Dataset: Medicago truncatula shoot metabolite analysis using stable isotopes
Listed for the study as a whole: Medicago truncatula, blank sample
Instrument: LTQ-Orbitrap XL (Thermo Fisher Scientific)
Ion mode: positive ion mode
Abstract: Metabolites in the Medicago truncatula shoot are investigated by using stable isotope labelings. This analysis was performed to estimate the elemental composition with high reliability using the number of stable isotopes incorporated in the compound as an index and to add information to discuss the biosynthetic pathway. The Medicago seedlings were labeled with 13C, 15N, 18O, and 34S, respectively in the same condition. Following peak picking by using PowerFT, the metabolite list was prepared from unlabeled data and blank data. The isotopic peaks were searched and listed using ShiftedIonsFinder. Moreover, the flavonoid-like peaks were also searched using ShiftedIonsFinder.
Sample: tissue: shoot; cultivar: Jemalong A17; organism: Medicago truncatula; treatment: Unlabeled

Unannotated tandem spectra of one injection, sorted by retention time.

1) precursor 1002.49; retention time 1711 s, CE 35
big peaks, above 33% of base peak: [457.26,547.37,548.46,825.57,826.50]
mid-size peaks, 8-33%: [439.30,456.43,567.29,603.16,631.51,649.04,723.43,741.34,808.93]

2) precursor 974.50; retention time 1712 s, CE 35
big peaks, above 33% of base peak: [457.07,631.38,649.06,812.32]
mid-size peaks, 8-33%: [393.35,439.24,567.33,602.97,613.08,617.49,713.00,875.28,928.37,956.24]

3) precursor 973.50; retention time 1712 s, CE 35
big peaks, above 33% of base peak: [345.13,463.70,471.56,473.15,501.09,604.11,647.24,677.34,783.26,827.14,909.65,913.48,927.38,955.43]

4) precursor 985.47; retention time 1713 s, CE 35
big peaks, above 33% of base peak: [545.30,633.26,941.47,942.45,954.10]
mid-size peaks, 8-33%: [439.46,481.08,483.37,583.00,617.24,675.46,888.15,936.71,967.70]

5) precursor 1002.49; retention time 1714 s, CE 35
big peaks, above 33% of base peak: [791.15,809.09,966.92]
mid-size peaks, 8-33%: [457.15,482.95,503.07,679.04,763.04,773.13,790.51,808.18,930.96,949.04,984.81]

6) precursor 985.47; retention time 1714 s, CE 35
big peaks, above 33% of base peak: [941.48,967.63]
mid-size peaks, 8-33%: [509.44,715.20,732.61,822.68,828.64,851.72,865.64,911.79,940.56,955.27,962.67,967.02]

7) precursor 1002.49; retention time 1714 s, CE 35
big peaks, above 33% of base peak: [411.11,457.39,458.32,471.42,519.45,548.93,615.53,633.50,759.62,794.92,826.45,827.38,941.45,985.56]

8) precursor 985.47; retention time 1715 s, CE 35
big peaks, above 33% of base peak: [942.53,968.35]
mid-size peaks, 8-33%: [283.38,488.34,545.24,673.76,717.39,732.20,839.49,840.35,853.57,864.86,926.99,954.58]

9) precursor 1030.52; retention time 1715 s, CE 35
big peaks, above 33% of base peak: [439.24,457.25,853.41,854.45]
mid-size peaks, 8-33%: [393.32,411.22,421.44,503.17,709.30,727.30,745.09,773.33,791.11,966.98]

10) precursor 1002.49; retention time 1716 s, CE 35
big peaks, above 33% of base peak: [791.15,809.15,966.91]
mid-size peaks, 8-33%: [457.28,482.85,503.06,679.17,762.90,773.31,790.49,808.37,949.23,984.78]
small peaks, below 8%: [465.20]

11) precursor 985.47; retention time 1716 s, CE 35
big peaks, above 33% of base peak: [941.52]
mid-size peaks, 8-33%: [507.37,508.48,509.35,761.72,777.30,793.28,830.69,872.60,877.79,899.68,911.64,940.42,967.32]

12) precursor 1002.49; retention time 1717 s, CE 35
big peaks, above 33% of base peak: [439.44,441.23,453.35,457.33,471.20,519.41,633.53,759.12,777.16,871.60,878.78,929.24,941.54,957.65]

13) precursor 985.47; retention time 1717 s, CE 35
big peaks, above 33% of base peak: [942.21,968.24]
mid-size peaks, 8-33%: [323.33,469.38,471.41,526.45,643.21,660.31,661.47,768.28,782.50,826.37,918.62,956.15]

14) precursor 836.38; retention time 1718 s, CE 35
big peaks, above 33% of base peak: [303.12,354.96,443.09,461.06,478.92]
mid-size peaks, 8-33%: [249.07,297.10,319.12,336.94,339.17,357.27,424.95,484.12,497.01]

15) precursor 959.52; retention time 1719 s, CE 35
big peaks, above 33% of base peak: [408.56,578.98,629.00,633.05,797.26,813.25,873.35,897.42,914.28,915.55]
mid-size peaks, 8-33%: [381.39,597.47,683.61,933.03]

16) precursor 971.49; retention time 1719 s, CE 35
big peaks, above 33% of base peak: [344.20,733.60,755.16,759.33,761.48,775.66,776.46,842.35,879.75,891.50,927.53,935.77,953.54]
mid-size peaks, 8-33%: [426.11]

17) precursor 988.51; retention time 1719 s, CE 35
big peaks, above 33% of base peak: [407.43,409.78,457.09,546.64,572.80,669.67,749.34,764.34,944.54,957.18,970.34]
mid-size peaks, 8-33%: [383.83,542.06,709.59]

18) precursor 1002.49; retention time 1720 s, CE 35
big peaks, above 33% of base peak: [435.51,439.41,457.38,546.90,547.56,739.05,795.34,826.75,957.69,984.01]
mid-size peaks, 8-33%: [426.33,589.49,681.29,774.61]

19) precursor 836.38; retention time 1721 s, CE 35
big peaks, above 33% of base peak: [338.94,354.96,443.15,461.02,478.96]
mid-size peaks, 8-33%: [273.17,297.01,303.09,319.12,321.06,337.03,424.99,484.09,496.89]

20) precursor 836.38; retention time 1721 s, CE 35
big peaks, above 33% of base peak: [337.03,354.98,461.05,462.20,479.00]
mid-size peaks, 8-33%: [303.35,319.19,338.01,339.17,357.12,442.80,480.00,496.78,819.28]

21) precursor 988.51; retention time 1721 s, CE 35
big peaks, above 33% of base peak: [284.08,337.05,423.26,561.32,639.21,709.30,749.39,770.12,900.51,944.44,970.42]
mid-size peaks, 8-33%: [481.40,710.45,901.86]

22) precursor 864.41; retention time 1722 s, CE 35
big peaks, above 33% of base peak: [325.02,461.33,512.16]
mid-size peaks, 8-33%: [262.16,279.82,368.28,419.34,433.31,511.18,519.36,559.25,819.41,820.45,846.37]

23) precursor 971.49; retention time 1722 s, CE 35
big peaks, above 33% of base peak: [927.32,953.47]
mid-size peaks, 8-33%: [427.59,456.78,627.90,631.66,697.39,709.55,885.57,886.33,888.31,928.47,939.30]
small peaks, below 8%: [833.87]

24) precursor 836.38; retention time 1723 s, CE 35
big peaks, above 33% of base peak: [303.13,319.07,337.00,355.02,443.10,461.16,479.02,496.85]
mid-size peaks, 8-33%: [321.02,339.03,357.12,425.08,484.19,791.40]

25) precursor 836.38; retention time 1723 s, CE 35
big peaks, above 33% of base peak: [303.15,319.24,339.28,354.72,443.17,461.12,462.01,479.03,819.22]
mid-size peaks, 8-33%: [320.42,340.18,355.91,444.15,793.48]

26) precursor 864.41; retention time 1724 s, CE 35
big peaks, above 33% of base peak: [324.75,512.16]
mid-size peaks, 8-33%: [261.96,368.27,396.16,461.21,462.17,511.02,517.42,559.19,778.29,779.27,819.42,820.46]

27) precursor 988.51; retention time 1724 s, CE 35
big peaks, above 33% of base peak: [588.70,649.90,710.97,745.92,804.35,849.17,896.41,901.96,926.59,938.48,944.58,956.36,966.20,970.53]

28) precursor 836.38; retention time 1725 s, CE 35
big peaks, above 33% of base peak: [303.08,443.20,461.07,478.99]
mid-size peaks, 8-33%: [273.07,319.17,337.19,339.12,355.14,425.01,484.22,496.90,791.40,817.41]

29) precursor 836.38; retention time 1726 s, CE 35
big peaks, above 33% of base peak: [303.04,337.10,338.01,354.92,459.04,461.22,462.19,480.11,791.14,793.37,818.53,819.17,819.88]
mid-size peaks, 8-33%: [820.55]

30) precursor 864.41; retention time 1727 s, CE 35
big peaks, above 33% of base peak: [318.34,324.82,368.12,512.26,778.28,779.34,818.22,819.42,820.36,832.40,846.51]
mid-size peaks, 8-33%: [688.48,801.72,806.44]

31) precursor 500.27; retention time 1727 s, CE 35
big peaks, above 33% of base peak: [306.97,324.88,409.01,427.01,465.00]
mid-size peaks, 8-33%: [163.05,288.93,334.08,375.23,391.08,392.91,481.30,482.21,482.85]

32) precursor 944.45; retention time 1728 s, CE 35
big peaks, above 33% of base peak: [439.26,457.37,503.08,747.34]
mid-size peaks, 8-33%: [377.54,687.04,701.23,704.93,728.97,732.93,746.63,750.98,908.92,926.18]

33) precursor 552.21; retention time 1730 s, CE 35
big peaks, above 33% of base peak: [327.25]
mid-size peaks, 8-33%: [295.18,520.27]
small peaks, below 8%: [203.21]

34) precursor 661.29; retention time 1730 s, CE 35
big peaks, above 33% of base peak: [538.35,629.21]
mid-size peaks, 8-33%: [399.28,539.19]
small peaks, below 8%: [597.34,643.18]

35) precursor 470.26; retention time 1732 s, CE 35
big peaks, above 33% of base peak: [258.07,275.95,294.06,339.02,382.25]
mid-size peaks, 8-33%: [219.02,237.01,292.02]
small peaks, below 8%: [141.16,172.00,205.34,293.03,294.88,310.00]

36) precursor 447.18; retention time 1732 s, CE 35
big peaks, above 33% of base peak: [214.11,287.10,316.07,359.24,389.22]
mid-size peaks, 8-33%: [213.20,272.12,315.35,345.37]
small peaks, below 8%: [184.11,196.20,297.97]

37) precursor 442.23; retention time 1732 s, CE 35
big peaks, above 33% of base peak: [249.07,250.12,277.00,318.12,350.99,351.97,355.19,370.05]
mid-size peaks, 8-33%: [247.05,248.20,276.02,300.08,369.29,425.17]

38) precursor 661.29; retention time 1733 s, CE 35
big peaks, above 33% of base peak: [538.36,629.27]
mid-size peaks, 8-33%: [399.30,539.20,597.26]

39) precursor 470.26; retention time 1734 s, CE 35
big peaks, above 33% of base peak: [257.95,276.02,294.00,339.04,382.15]
mid-size peaks, 8-33%: [172.01,219.08,236.92,275.31,292.09,310.04]
small peaks, below 8%: [141.09,154.22,236.17]

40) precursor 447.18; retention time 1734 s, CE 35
big peaks, above 33% of base peak: [214.09,287.15,316.00,359.18,389.27]
mid-size peaks, 8-33%: [213.18,272.07,315.31,345.24]
small peaks, below 8%: [182.99,196.12,288.16,297.91]

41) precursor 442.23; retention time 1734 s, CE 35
big peaks, above 33% of base peak: [249.06,250.14,275.97,318.04,351.08,352.08,370.03]
mid-size peaks, 8-33%: [247.00,248.02,276.99,295.18,300.13,369.07,425.69]

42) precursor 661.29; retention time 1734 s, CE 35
big peaks, above 33% of base peak: [538.27,629.26]
mid-size peaks, 8-33%: [399.30,539.16,597.30]

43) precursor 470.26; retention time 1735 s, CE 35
big peaks, above 33% of base peak: [257.96,275.92,294.06,338.97,382.23]
mid-size peaks, 8-33%: [218.99,236.97,292.09,293.38,310.13]
small peaks, below 8%: [141.08,172.07,236.35,351.05]

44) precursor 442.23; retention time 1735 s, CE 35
big peaks, above 33% of base peak: [248.33,249.16,250.02,276.03,276.97,351.28,352.02,369.99]
mid-size peaks, 8-33%: [247.10,317.06,317.91,334.14,368.72,425.46]

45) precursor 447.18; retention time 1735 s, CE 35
big peaks, above 33% of base peak: [214.12,287.06,316.07,359.18,389.26]
mid-size peaks, 8-33%: [213.30,272.01,315.40,345.25]
small peaks, below 8%: [183.08,196.11,288.05,297.97]

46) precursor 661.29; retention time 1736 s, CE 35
big peaks, above 33% of base peak: [538.31,629.26]
mid-size peaks, 8-33%: [539.19,597.27]
small peaks, below 8%: [399.28]

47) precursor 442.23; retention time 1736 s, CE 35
big peaks, above 33% of base peak: [248.92,350.88,368.89]
mid-size peaks, 8-33%: [177.01,201.15,230.98,247.12,275.30,276.15,294.18,317.15,333.00,354.09,424.79]

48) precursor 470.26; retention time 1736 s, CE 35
big peaks, above 33% of base peak: [258.09,275.97,293.99,338.95,382.09]
mid-size peaks, 8-33%: [219.11,236.91,292.10,310.03]
small peaks, below 8%: [141.17,154.16,172.06,236.21,294.98]

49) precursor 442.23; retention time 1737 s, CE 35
big peaks, above 33% of base peak: [249.09,250.01,350.98,352.03,369.98]
mid-size peaks, 8-33%: [200.99,247.13,248.05,275.85,276.95,318.04,355.24,369.05,425.28]

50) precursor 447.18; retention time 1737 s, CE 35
big peaks, above 33% of base peak: [214.13,287.12,316.08,359.20,389.28]
mid-size peaks, 8-33%: [213.23,272.05,315.32,345.27]
small peaks, below 8%: [183.00,196.10,298.09]

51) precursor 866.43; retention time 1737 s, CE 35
big peaks, above 33% of base peak: [618.12,655.66,662.36,704.52,715.12,747.66,773.07,803.71,836.67]
mid-size peaks, 8-33%: [303.36,487.24,622.56,703.46,820.73]

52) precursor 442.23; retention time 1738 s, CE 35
big peaks, above 33% of base peak: [248.96,350.86,368.98]
mid-size peaks, 8-33%: [201.03,230.98,247.07,275.40,276.04,294.13,299.01,316.95,333.00,354.37,424.93]

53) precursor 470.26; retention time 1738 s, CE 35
big peaks, above 33% of base peak: [258.05,275.90,294.10,339.18,382.03]
mid-size peaks, 8-33%: [141.04,172.08,219.06,237.00,292.12,310.10,338.57]
small peaks, below 8%: [236.35,293.12]

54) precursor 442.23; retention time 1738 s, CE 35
big peaks, above 33% of base peak: [249.03,250.04,276.16,318.03,351.29,352.04,369.91]
mid-size peaks, 8-33%: [247.08,248.13,277.06,334.12,355.17,369.00,425.91]

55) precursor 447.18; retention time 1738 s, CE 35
big peaks, above 33% of base peak: [214.01,287.13,316.07,359.20,389.25]
mid-size peaks, 8-33%: [213.09,271.97,315.39,345.22]
small peaks, below 8%: [183.08,196.06,298.02]

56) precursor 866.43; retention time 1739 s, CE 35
big peaks, above 33% of base peak: [514.39,600.46,602.77,644.52,786.41,807.85,820.50,848.45]
mid-size peaks, 8-33%: [267.31,382.77,439.44,457.32,587.72,804.44]

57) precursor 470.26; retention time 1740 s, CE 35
big peaks, above 33% of base peak: [276.03,293.96,339.00,382.22]
mid-size peaks, 8-33%: [141.08,172.04,219.08,237.00,258.14,292.09,310.04]
small peaks, below 8%: [236.22,294.92,351.14]

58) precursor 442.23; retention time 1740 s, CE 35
big peaks, above 33% of base peak: [248.94,250.06,276.12,318.00,350.96,352.02,369.97]
mid-size peaks, 8-33%: [247.06,248.16,277.12,295.17,300.11,355.15,425.81]

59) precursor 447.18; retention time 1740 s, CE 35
big peaks, above 33% of base peak: [214.07,287.14,316.09,359.22,389.28]
mid-size peaks, 8-33%: [213.21,271.96,315.33,345.33]
small peaks, below 8%: [196.04,297.99]

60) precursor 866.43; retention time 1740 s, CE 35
big peaks, above 33% of base peak: [271.46,289.22,526.81,618.96,778.71,798.32,803.80,806.56,830.42,847.81]
mid-size peaks, 8-33%: [539.55,551.40,632.46,690.42]

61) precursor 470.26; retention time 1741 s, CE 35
big peaks, above 33% of base peak: [258.06,276.00,294.14,338.97,382.19]
mid-size peaks, 8-33%: [171.89,219.04,237.05,292.11,293.51,310.06]
small peaks, below 8%: [141.11,154.02,235.91]

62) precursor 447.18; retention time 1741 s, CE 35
big peaks, above 33% of base peak: [214.09,287.14,316.07,359.26,389.33]
mid-size peaks, 8-33%: [213.21,272.05,315.36,345.35]
small peaks, below 8%: [182.94,196.15,287.99,298.02]

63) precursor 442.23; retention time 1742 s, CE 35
big peaks, above 33% of base peak: [249.03,250.05,276.07,317.97,350.99,352.01,370.12]
mid-size peaks, 8-33%: [247.19,248.23,277.04,295.12,334.04,355.06,369.15]

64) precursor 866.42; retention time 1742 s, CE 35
big peaks, above 33% of base peak: [507.93,707.99,804.55,822.40,830.54,834.22]
mid-size peaks, 8-33%: [270.98,429.50,474.29,586.14,633.39,690.21,716.42,778.73]

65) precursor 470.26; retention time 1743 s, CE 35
big peaks, above 33% of base peak: [258.09,276.08,294.06,339.09,382.16]
mid-size peaks, 8-33%: [172.08,219.12,236.35,237.01,292.08,310.06,338.43]
small peaks, below 8%: [141.07,275.46]

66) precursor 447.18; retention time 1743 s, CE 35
big peaks, above 33% of base peak: [214.08,287.14,316.09,359.10,389.21]
mid-size peaks, 8-33%: [213.21,315.35,345.28]
small peaks, below 8%: [183.00,196.20,271.55,272.18,287.97,298.02]

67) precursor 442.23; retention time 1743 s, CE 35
big peaks, above 33% of base peak: [248.95,250.06,351.11,352.09,370.05]
mid-size peaks, 8-33%: [246.98,248.01,275.94,277.14,317.03,317.91,368.92,399.38,425.31]

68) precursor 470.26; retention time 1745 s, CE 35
big peaks, above 33% of base peak: [257.98,276.06,294.02,339.00,382.23]
mid-size peaks, 8-33%: [171.96,219.05,236.92,292.08,310.04]
small peaks, below 8%: [141.00,236.01,381.56,452.33]

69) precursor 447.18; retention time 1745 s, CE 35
big peaks, above 33% of base peak: [214.08,287.14,316.09,359.21,389.25]
mid-size peaks, 8-33%: [213.20,315.38,345.24]
small peaks, below 8%: [183.00,196.08,271.46,272.07,298.16]

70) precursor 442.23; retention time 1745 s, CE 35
big peaks, above 33% of base peak: [249.00,250.07,276.06,276.90,352.00,370.06,399.35,425.29]
mid-size peaks, 8-33%: [247.30,317.99,351.23,355.03,369.00,397.25]

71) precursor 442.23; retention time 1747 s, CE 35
big peaks, above 33% of base peak: [248.93,250.00,277.02,350.88,352.03,370.00,399.27]
mid-size peaks, 8-33%: [247.00,248.01,275.97,317.16,318.06,355.20,425.57]

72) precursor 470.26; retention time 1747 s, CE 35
big peaks, above 33% of base peak: [258.04,275.96,293.95,338.92,382.21]
mid-size peaks, 8-33%: [172.18,219.20,236.35,237.09,292.06,294.91,310.02,451.41,452.45]

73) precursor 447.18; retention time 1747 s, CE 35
big peaks, above 33% of base peak: [214.06,287.10,316.03,359.16,389.28]
mid-size peaks, 8-33%: [213.24,315.26,345.25]
small peaks, below 8%: [196.16,271.51,272.16,298.08,383.13,429.07]

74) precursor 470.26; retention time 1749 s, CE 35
big peaks, above 33% of base peak: [258.09,276.12,293.96,338.63,339.26,382.23]
mid-size peaks, 8-33%: [141.03,171.99,189.87,236.45,237.20,275.48,309.95,452.26]

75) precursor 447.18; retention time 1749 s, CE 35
big peaks, above 33% of base peak: [214.17,316.17,359.16,389.26]
mid-size peaks, 8-33%: [213.24,287.10,315.35,345.40]
small peaks, below 8%: [183.06,196.19,271.43,272.08,298.07,383.16]

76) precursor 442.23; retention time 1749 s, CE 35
big peaks, above 33% of base peak: [248.15,249.08,250.05,276.22,351.04,351.96,368.94,369.99,397.27,399.29,425.30]
mid-size peaks, 8-33%: [277.05,300.04,318.00]

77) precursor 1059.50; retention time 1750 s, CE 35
big peaks, above 33% of base peak: [743.42,744.82,750.59,883.36,936.98,973.73,984.48,1014.74,1015.86,1027.32,1041.59]
mid-size peaks, 8-33%: [437.30,471.23,1029.36]

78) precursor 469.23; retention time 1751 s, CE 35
big peaks, above 33% of base peak: [361.01,377.13,394.93,451.21]
mid-size peaks, 8-33%: [220.73,285.31,325.28,338.21,378.86,381.06,412.85,423.34,425.30,450.36]

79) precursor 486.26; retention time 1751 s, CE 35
big peaks, above 33% of base peak: [468.99]
mid-size peaks, 8-33%: [468.16]
small peaks, below 8%: [220.89,378.89,394.86,441.13,450.36,451.00]

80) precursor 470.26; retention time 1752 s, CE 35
big peaks, above 33% of base peak: [276.08,294.04,339.02,382.20]
mid-size peaks, 8-33%: [141.09,171.96,451.72]
small peaks, below 8%: [190.01,219.10,258.00,275.31,395.87,425.34,452.42]

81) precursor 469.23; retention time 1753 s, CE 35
big peaks, above 33% of base peak: [377.07,394.96,451.09]
mid-size peaks, 8-33%: [221.00,285.13,325.30,338.00,360.94,378.78,380.93,412.92,423.11,425.28,450.42]

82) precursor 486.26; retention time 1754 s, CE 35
big peaks, above 33% of base peak: [468.85]
small peaks, below 8%: [221.00,395.03,412.73,423.24,441.21,450.87]

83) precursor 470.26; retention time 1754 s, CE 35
big peaks, above 33% of base peak: [276.03,294.04,339.06,382.08]
mid-size peaks, 8-33%: [141.03,172.08,293.37]
small peaks, below 8%: [150.08,154.05,247.15,249.08,257.99,275.30,452.26]

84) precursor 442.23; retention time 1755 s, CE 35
big peaks, above 33% of base peak: [176.99,248.94,350.99,369.07,424.56]
mid-size peaks, 8-33%: [176.32,275.86,317.02,368.41,409.27,423.21]
small peaks, below 8%: [231.15,247.04,293.94]

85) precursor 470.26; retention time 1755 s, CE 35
big peaks, above 33% of base peak: [275.94,294.20,339.19,382.23]
mid-size peaks, 8-33%: [141.03,150.03,172.00,293.55,338.54]
small peaks, below 8%: [235.96,248.97,258.11,451.53,452.40]

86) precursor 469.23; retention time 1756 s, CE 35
big peaks, above 33% of base peak: [235.20,263.27,285.11,325.21,330.46,338.17,413.00,424.60,425.37,451.29]
mid-size peaks, 8-33%: [381.37,388.18,406.07,423.17]

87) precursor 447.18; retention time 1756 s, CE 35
big peaks, above 33% of base peak: [389.26]
mid-size peaks, 8-33%: [315.34,316.06,359.27]
small peaks, below 8%: [212.93,287.14,345.35,383.24]

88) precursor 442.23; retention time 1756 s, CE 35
big peaks, above 33% of base peak: [176.78,250.05,352.11,369.87,397.10,399.30,424.82,425.51]
mid-size peaks, 8-33%: [177.89,248.92,313.24,351.02,368.88,411.25]

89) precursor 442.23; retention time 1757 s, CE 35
big peaks, above 33% of base peak: [176.95,248.95,350.95,369.09,424.60]
mid-size peaks, 8-33%: [176.17,231.01,247.04,275.78,368.44,409.19,423.81]
small peaks, below 8%: [317.01,422.77]

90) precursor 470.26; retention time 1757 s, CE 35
big peaks, above 33% of base peak: [276.00,294.07,338.98]
mid-size peaks, 8-33%: [141.09,172.01,382.22]
small peaks, below 8%: [149.96,154.02,235.83,249.10,258.10,293.16,351.13,452.25]

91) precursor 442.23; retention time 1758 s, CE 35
big peaks, above 33% of base peak: [176.74,351.11,352.19,369.84,425.35]
mid-size peaks, 8-33%: [177.97,248.27,249.00,250.12,268.91,318.13,368.83,397.33,411.15]
